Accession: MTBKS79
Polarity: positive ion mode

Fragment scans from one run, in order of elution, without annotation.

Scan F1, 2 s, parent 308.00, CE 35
Product m/z I(rel) %
175.05      7.6
180.15      3.2
202.04      29.5
208.14      6.2
209.22      8.2
244.03      86.8
245.10      12.8
265.99      51.0
280.09      100.0

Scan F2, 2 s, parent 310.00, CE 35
Product m/z I(rel) %
174.91      3.7
177.03      5.3
202.05      9.9
204.01      20.4
208.11      4.4
209.13      7.8
210.09      3.1
211.20      3.4
239.95      3.1
244.09      30.8
245.07      10.0
246.08      63.7
247.14      11.0
267.93      60.6
281.17      9.7
282.01      100.0

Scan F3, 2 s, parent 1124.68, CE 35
Product m/z I(rel) %
994.64      4.1
995.69      7.9
1038.66     3.7
1065.65     59.1
1066.57     100.0
1096.66     3.4
1105.65     13.8
1106.61     24.7

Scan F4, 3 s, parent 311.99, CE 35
Product m/z I(rel) %
177.10      6.9
204.03      19.3
206.03      10.0
209.13      3.4
210.11      6.1
211.11      6.2
242.01      3.3
245.96      66.0
247.13      17.4
248.02      29.4
249.06      3.8
269.48      16.9
270.09      41.8
283.20      16.8
284.03      100.0

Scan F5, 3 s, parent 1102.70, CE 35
Product m/z I(rel) %
339.26      7.1
357.18      3.5
391.22      4.4
485.33      19.9
486.36      13.7
504.21      4.0
598.37      3.8
607.37      8.4
608.45      4.4
647.37      31.7
648.32      15.4
665.24      100.0
666.34      64.6
745.52      4.2
874.64      3.2
891.42      7.1
892.38      12.2
893.43      4.7
970.45      4.4
971.38      8.1
988.39      4.7
989.32      5.1
1043.36     12.5
1044.44     15.4
1074.43     3.8
1083.52     21.4
1084.53     36.2

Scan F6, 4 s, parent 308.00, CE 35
Product m/z I(rel) %
175.08      9.4
180.07      4.0
202.03      25.7
208.11      8.1
209.04      9.3
223.07      3.3
244.10      88.5
245.09      11.7
265.94      53.1
280.11      100.0

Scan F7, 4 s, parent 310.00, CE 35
Product m/z I(rel) %
175.00      3.6
177.09      5.4
202.06      9.0
204.04      15.7
208.19      5.6
209.13      6.4
225.00      3.2
239.90      3.2
244.03      29.1
245.18      9.3
246.03      55.9
247.07      7.0
267.91      56.7
282.05      100.0

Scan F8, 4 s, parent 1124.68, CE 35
Product m/z I(rel) %
994.55      3.4
995.57      7.9
1038.70     3.9
1065.61     53.6
1066.64     100.0
1105.66     12.4
1106.66     22.8

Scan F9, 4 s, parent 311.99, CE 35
Product m/z I(rel) %
177.01      4.8
178.93      3.1
204.09      19.9
206.02      8.1
209.21      4.1
210.16      6.2
211.25      4.4
245.27      4.0
246.05      58.4
247.08      16.9
248.05      28.3
249.03      5.0
269.91      59.5
283.21      13.9
284.03      100.0

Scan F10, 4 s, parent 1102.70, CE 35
Product m/z I(rel) %
339.45      5.2
372.25      3.7
485.33      22.3
486.22      15.8
487.27      5.6
504.35      3.5
536.03      3.4
607.26      8.3
608.26      6.7
620.17      3.8
632.29      4.2
647.30      26.8
648.34      29.3
665.25      75.8
666.37      100.0
746.46      3.7
891.29      3.7
892.42      8.3
893.42      11.9
971.42      4.5
989.32      4.0
1043.64     7.4
1044.45     31.6
1083.75     7.0
1084.57     49.3

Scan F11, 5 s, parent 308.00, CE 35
Product m/z I(rel) %
175.11      9.9
202.01      29.0
208.20      6.3
209.11      10.1
237.94      3.4
244.04      87.4
245.15      11.5
266.03      50.5
280.01      100.0

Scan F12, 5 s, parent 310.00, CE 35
Product m/z I(rel) %
177.14      5.3
180.09      3.3
202.01      8.9
204.03      20.1
208.12      3.6
209.07      5.6
210.13      4.0
211.04      3.2
225.01      3.2
244.02      26.3
245.25      6.9
246.10      54.5
247.04      9.5
267.92      50.0
281.96      100.0

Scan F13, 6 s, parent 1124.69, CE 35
Product m/z I(rel) %
994.58      3.8
995.60      7.3
1038.61     4.6
1065.62     49.0
1066.63     100.0
1096.66     3.2
1105.84     15.3
1106.68     21.4

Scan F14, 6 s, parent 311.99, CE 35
Product m/z I(rel) %
177.09      8.0
204.03      19.7
206.05      10.3
209.15      5.3
210.09      5.2
211.13      7.3
245.24      5.1
246.07      60.0
247.11      17.1
248.06      32.3
249.01      4.7
269.20      5.4
269.95      53.4
283.16      17.3
283.98      100.0

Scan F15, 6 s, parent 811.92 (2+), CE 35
Product m/z I(rel) %
666.27      4.7
666.99      7.3
680.50      51.2
681.52      9.0
722.77      7.0
723.65      7.6
728.23      3.3
737.07      100.0
738.06      14.7
788.72      19.0
793.74      6.2
794.39      5.7
802.20      6.0
1065.48     3.8
1066.56     6.2
1164.57     5.2
1165.59     14.1
1166.51     8.6
1222.62     5.3
1223.66     5.0

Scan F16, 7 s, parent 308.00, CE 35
Product m/z I(rel) %
175.01      8.7
180.16      3.4
202.10      25.8
208.09      6.2
209.09      7.4
244.06      84.3
245.07      12.9
266.04      57.4
279.99      100.0

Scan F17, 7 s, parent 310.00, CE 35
Product m/z I(rel) %
175.14      3.3
177.05      5.6
202.04      8.7
204.09      17.2
208.11      4.2
209.10      5.4
244.10      28.1
245.14      8.2
246.08      52.8
247.05      8.8
267.94      54.3
282.00      100.0

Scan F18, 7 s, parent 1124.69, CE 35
Product m/z I(rel) %
994.53      5.6
995.58      6.9
1038.61     3.9
1065.64     81.2
1066.61     100.0
1095.60     3.2
1105.62     19.7
1106.61     25.0

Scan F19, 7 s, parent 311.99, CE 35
Product m/z I(rel) %
177.00      6.0
204.06      20.1
206.00      9.9
210.17      6.0
211.17      6.4
242.00      3.0
245.10      3.6
246.12      54.6
247.07      14.9
248.06      32.9
249.14      4.5
268.94      3.9
269.90      58.2
283.02      12.5
284.00      100.0

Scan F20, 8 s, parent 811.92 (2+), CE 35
Product m/z I(rel) %
666.18      9.4
667.03      5.6
680.44      45.8
681.45      4.1
722.87      8.9
723.63      4.1
728.15      4.8
736.95      100.0
737.93      8.9
788.50      18.1
793.73      7.0
802.23      6.0
1065.62     3.1
1066.54     5.7
1164.56     5.9
1165.54     14.3
1166.58     6.0
1222.56     5.7

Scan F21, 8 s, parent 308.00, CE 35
Product m/z I(rel) %
175.09      8.5
202.00      30.9
208.09      7.1
209.12      9.6
223.10      3.0
244.06      90.9
245.02      13.0
265.98      49.8
280.00      100.0

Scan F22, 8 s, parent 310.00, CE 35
Product m/z I(rel) %
177.02      5.1
202.07      9.6
203.93      20.2
208.06      4.4
209.12      5.9
211.19      3.3
239.98      3.1
244.07      27.8
245.21      6.7
246.05      60.2
247.16      6.5
267.95      50.2
282.00      100.0

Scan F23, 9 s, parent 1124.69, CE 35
Product m/z I(rel) %
994.56      7.6
995.69      6.3
1037.69     3.8
1038.67     4.3
1065.68     87.8
1066.65     100.0
1095.64     3.4
1096.71     3.3
1105.70     20.7
1106.65     23.8

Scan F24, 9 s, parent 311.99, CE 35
Product m/z I(rel) %
176.93      6.1
203.96      16.1
205.92      9.1
210.19      5.8
211.16      4.8
245.32      3.4
246.05      47.1
247.05      13.0
248.05      27.1
269.81      50.2
283.95      100.0

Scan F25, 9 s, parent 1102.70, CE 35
Product m/z I(rel) %
339.16      7.2
357.27      3.1
391.27      3.3
485.31      18.5
486.28      16.9
487.35      4.4
504.26      5.8
598.26      3.1
607.17      10.9
608.25      3.2
632.36      3.2
647.28      31.3
648.23      9.9
665.28      100.0
666.25      33.7
745.31      3.2
891.43      6.0
892.39      8.9
893.49      3.6
970.42      5.4
988.41      3.5
989.41      3.7
1043.43     14.1
1044.49     9.0
1074.27     3.8
1083.56     23.8
1084.59     22.2

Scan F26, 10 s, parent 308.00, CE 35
Product m/z I(rel) %
175.02      8.6
180.14      3.5
202.05      28.0
208.30      8.5
209.21      11.0
244.05      90.5
245.12      8.9
265.93      57.3
280.04      100.0

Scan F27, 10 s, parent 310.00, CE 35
Product m/z I(rel) %
177.06      6.2
202.07      8.9
203.98      16.4
208.11      4.9
209.12      6.0
211.21      3.1
244.08      28.2
245.25      8.9
246.05      52.9
247.15      8.6
267.91      55.1
282.01      100.0

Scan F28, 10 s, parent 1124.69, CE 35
Product m/z I(rel) %
994.59      4.4
995.72      6.4
1038.62     3.5
1065.61     52.2
1066.62     100.0
1096.76     3.1
1105.66     11.7
1106.63     27.3

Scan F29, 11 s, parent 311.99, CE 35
Product m/z I(rel) %
177.02      7.2
179.05      3.9
204.01      20.5
206.03      10.1
209.06      3.1
210.08      6.0
211.16      5.9
242.00      4.0
246.05      58.3
247.03      11.9
248.01      30.6
248.98      5.1
269.86      54.9
283.42      16.2
284.07      100.0

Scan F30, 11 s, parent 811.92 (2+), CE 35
Product m/z I(rel) %
308.27      3.0
666.26      13.0
667.04      7.1
680.25      48.7
681.02      22.5
722.86      14.0
723.55      5.6
728.49      5.5
736.80      100.0
737.50      48.5
788.61      27.8
789.55      3.4
793.74      11.2
794.64      4.0
802.27      7.0
995.53      5.0
1065.47     4.6
1066.55     9.3
1164.57     8.4
1165.60     19.8
1166.63     8.4
1221.48     3.2
1222.53     8.9
1223.59     4.4

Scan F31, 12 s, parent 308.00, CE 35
Product m/z I(rel) %
175.09      6.6
202.02      28.1
208.16      5.4
209.21      7.9
222.94      3.1
244.05      77.4
245.17      9.5
266.01      45.8
279.96      100.0

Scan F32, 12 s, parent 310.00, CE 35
Product m/z I(rel) %
176.98      5.1
202.02      8.2
204.02      17.6
208.16      4.1
209.15      5.4
244.06      26.3
245.16      10.4
246.06      50.4
247.06      8.1
267.88      50.7
281.97      100.0

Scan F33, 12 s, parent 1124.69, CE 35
Product m/z I(rel) %
994.63      5.8
995.64      7.7
1038.76     3.7
1065.64     73.4
1066.61     100.0
1096.72     3.5
1105.65     16.3
1106.60     23.7

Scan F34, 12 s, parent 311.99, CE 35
Product m/z I(rel) %
176.99      4.1
203.94      16.4
206.03      8.1
208.19      3.3
209.14      4.0
210.14      4.9
211.09      4.1
245.11      3.9
246.03      55.6
247.20      15.6
248.08      26.5
249.18      3.3
269.89      46.4
283.12      11.7
284.00      100.0

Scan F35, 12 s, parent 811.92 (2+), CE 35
Product m/z I(rel) %
666.13      9.0
666.90      10.9
680.21      58.7
680.96      45.9
682.06      4.0
722.65      9.8
723.38      17.9
728.22      7.9
736.67      59.4
737.35      100.0
738.06      23.9
788.41      13.1
789.03      18.1
789.73      3.8
793.80      13.1
794.54      10.7
802.14      5.4
994.45      3.5
995.49      5.0
1065.55     5.9
1066.61     8.3
1067.51     6.7
1164.56     6.8
1165.58     14.7
1166.51     14.8
1167.60     3.4
1222.77     7.0
1223.72     4.0

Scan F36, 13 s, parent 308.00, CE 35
Product m/z I(rel) %
175.06      9.2
180.14      3.2
202.06      26.0
208.08      8.5
209.16      8.5
244.06      86.1
245.16      13.7
265.97      51.7
280.00      100.0

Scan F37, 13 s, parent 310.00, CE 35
Product m/z I(rel) %
177.14      5.3
202.05      10.1
203.98      18.8
208.15      5.4
209.18      6.5
244.01      26.8
245.19      10.4
246.06      54.1
247.19      8.4
267.96      56.3
282.01      100.0

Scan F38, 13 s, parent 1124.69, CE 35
Product m/z I(rel) %
994.60      5.7
995.66      7.6
1038.69     3.2
1065.64     76.8
1066.62     100.0
1096.67     4.5
1105.64     17.1
1106.60     26.8

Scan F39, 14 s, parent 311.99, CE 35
Product m/z I(rel) %
177.01      6.3
204.01      19.5
206.00      10.4
209.12      3.9
210.08      5.2
211.19      5.3
242.03      3.3
245.17      3.6
246.08      59.7
247.12      14.4
248.07      29.2
249.12      3.8
269.16      5.1
270.04      50.3
283.11      14.3
284.01      100.0

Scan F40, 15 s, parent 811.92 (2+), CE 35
Product m/z I(rel) %
666.30      7.5
667.01      4.1
680.41      46.9
681.40      5.4
722.88      10.1
723.62      4.3
727.82      3.1
728.56      3.1
736.96      100.0
737.94      10.4
788.56      20.7
793.35      3.4
794.01      6.6
802.19      7.2
995.48      3.3
1066.47     5.6
1164.57     7.0
1165.53     14.0
1166.57     5.3
1222.56     6.6

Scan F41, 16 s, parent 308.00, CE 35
Product m/z I(rel) %
175.00      9.1
180.13      3.5
202.02      27.8
208.15      6.2
209.12      7.8
244.01      86.9
245.15      13.3
265.93      53.3
280.03      100.0

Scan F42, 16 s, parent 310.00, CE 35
Product m/z I(rel) %
175.10      3.2
177.12      5.8
202.07      8.0
204.05      19.9
208.19      3.8
209.17      4.7
244.05      30.6
245.26      9.3
246.07      55.4
247.05      11.3
267.95      55.4
281.95      100.0

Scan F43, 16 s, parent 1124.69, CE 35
Product m/z I(rel) %
994.63      6.5
995.59      7.5
1037.68     3.0
1038.67     4.2
1065.67     84.0
1066.65     100.0
1096.68     3.8
1105.67     19.3
1106.67     25.6

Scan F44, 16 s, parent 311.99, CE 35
Product m/z I(rel) %
177.08      4.4
203.95      20.8
206.04      9.3
210.07      5.8
211.05      7.5
227.04      3.0
242.04      3.1
246.02      62.6
247.14      11.5
248.14      32.6
249.05      6.1
270.03      58.1
283.33      11.4
284.01      100.0

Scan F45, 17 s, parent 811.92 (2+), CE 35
Product m/z I(rel) %
666.29      8.7
667.07      4.7
680.24      38.1
681.06      17.0
722.77      8.9
723.53      6.4
728.19      4.3
736.98      100.0
737.93      9.4
788.62      19.3
793.67      6.4
802.25      7.3
995.47      3.4
1066.55     5.7
1164.54     4.8
1165.56     15.1
1166.57     6.3
1221.59     3.2
1222.67     5.6
1223.62     3.4

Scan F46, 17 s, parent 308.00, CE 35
Product m/z I(rel) %
175.05      9.7
180.10      3.0
201.99      27.3
208.10      6.8
209.10      8.9
244.05      84.2
245.14      11.9
265.97      50.7
280.05      100.0

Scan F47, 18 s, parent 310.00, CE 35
Product m/z I(rel) %
175.03      3.3
177.05      5.7
202.09      9.4
204.00      20.7
208.11      4.7
209.18      5.8
211.17      3.0
239.89      3.1
244.08      27.2
245.06      7.9
246.07      56.5
247.14      8.2
267.93      56.5
281.96      100.0

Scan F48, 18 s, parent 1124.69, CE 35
Product m/z I(rel) %
994.55      6.3
995.73      6.9
1037.65     3.3
1038.66     3.6
1065.62     90.9
1066.61     100.0
1095.66     3.6
1096.61     4.2
1105.64     20.5
1106.62     27.9

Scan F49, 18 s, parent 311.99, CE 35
Product m/z I(rel) %
177.09      5.8
203.97      19.9
206.10      10.5
209.18      3.6
210.11      6.2
211.19      7.1
242.00      3.2
245.33      6.6
246.10      57.9
247.07      17.9
248.11      31.9
249.14      3.8
268.95      4.0
270.01      61.7
283.24      21.3
284.02      100.0

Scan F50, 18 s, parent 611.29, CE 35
Product m/z I(rel) %
195.11      12.2
196.23      6.3
236.24      5.8
237.25      4.3
365.25      5.2
366.27      12.1
367.29      3.9
368.21      6.7
369.24      8.9
397.27      42.6
398.28      100.0
399.27      17.1
436.27      7.0
437.27      15.0
448.23      39.6
449.24      96.5
450.17      19.7
578.27      34.0
579.36      9.0
593.25      4.4

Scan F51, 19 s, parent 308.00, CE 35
Product m/z I(rel) %
175.03      6.7
202.06      27.1
208.13      5.8
209.10      10.4
243.97      79.9
245.02      11.6
265.92      53.8
280.04      100.0
